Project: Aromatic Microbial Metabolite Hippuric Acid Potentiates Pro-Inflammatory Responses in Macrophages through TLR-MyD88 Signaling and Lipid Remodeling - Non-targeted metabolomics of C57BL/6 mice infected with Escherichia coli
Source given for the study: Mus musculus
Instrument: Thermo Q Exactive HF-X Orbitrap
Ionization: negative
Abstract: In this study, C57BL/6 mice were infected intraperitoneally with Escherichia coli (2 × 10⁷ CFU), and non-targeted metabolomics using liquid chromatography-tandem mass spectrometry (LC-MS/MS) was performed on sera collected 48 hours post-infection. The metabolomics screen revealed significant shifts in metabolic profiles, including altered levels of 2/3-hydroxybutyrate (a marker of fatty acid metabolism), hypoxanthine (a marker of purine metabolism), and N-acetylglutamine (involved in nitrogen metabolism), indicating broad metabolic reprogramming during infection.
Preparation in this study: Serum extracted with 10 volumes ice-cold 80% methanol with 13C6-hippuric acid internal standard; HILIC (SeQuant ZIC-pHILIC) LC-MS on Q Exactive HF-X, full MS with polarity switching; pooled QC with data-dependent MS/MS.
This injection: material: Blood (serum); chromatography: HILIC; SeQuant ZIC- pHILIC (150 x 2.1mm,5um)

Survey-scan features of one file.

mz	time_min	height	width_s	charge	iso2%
90.9714	9.80	2.8e5	82	-	-
168.9109	9.80	1.4e5	25	-	-
173.9574	9.83	9.3e5	8	-	-
293.8913	9.83	1.2e5	33	-	-
90.9336	9.85	1.9e5	92	-	-
210.9317	9.85	1.1e5	27	-	-
252.9341	9.87	3.7e5	33	-	-
406.9027	9.87	1.5e5	33	-	-
94.9824	9.87	1.3e5	14	-	-
178.9032	9.87	1.3e5	73	-	-
122.9675	9.87	1.1e5	34	-	-
96.9697	9.89	2.9e6	15	-	-
269.0129	9.89	4.1e5	8	-	-
249.0266	9.89	3.4e5	8	-	-
247.0309	9.91	4.1e6	8	-	-
154.9474	9.91	1.1e6	5	-	-
246.0275	9.91	2.0e5	8	-	-
257.9574	9.91	1.3e5	9	-	-
252.9244	9.93	5.0e6	5	-	-
234.9138	9.93	3.2e6	5	-	-
312.8913	9.93	2.2e6	5	-	-
330.9018	9.93	1.9e6	5	1	-
348.9123	9.93	9.7e5	5	-	-
234.9237	9.93	6.9e5	42	-	-
390.8687	9.93	5.1e5	5	-	-
408.8791	9.93	5.0e5	5	-	-
426.8896	9.93	4.8e5	5	-	-
253.9240	9.93	4.8e5	5	-	-
313.8909	9.93	3.3e5	5	-	-
372.8579	9.93	3.2e5	5	-	-
294.8805	9.93	3.0e5	5	-	-
254.9211	9.93	2.9e5	5	-	-
235.9134	9.93	2.8e5	5	-	-
356.8983	9.93	2.2e5	5	-	-
176.9437	9.93	2.1e5	6	-	-
196.9287	9.93	1.9e5	5	-	-
416.8651	9.93	1.7e5	5	-	-
214.9393	9.93	1.4e5	5	-	-
158.9441	9.93	1.1e5	6	-	-
124.0195	9.93	9.7e4	9	-	-
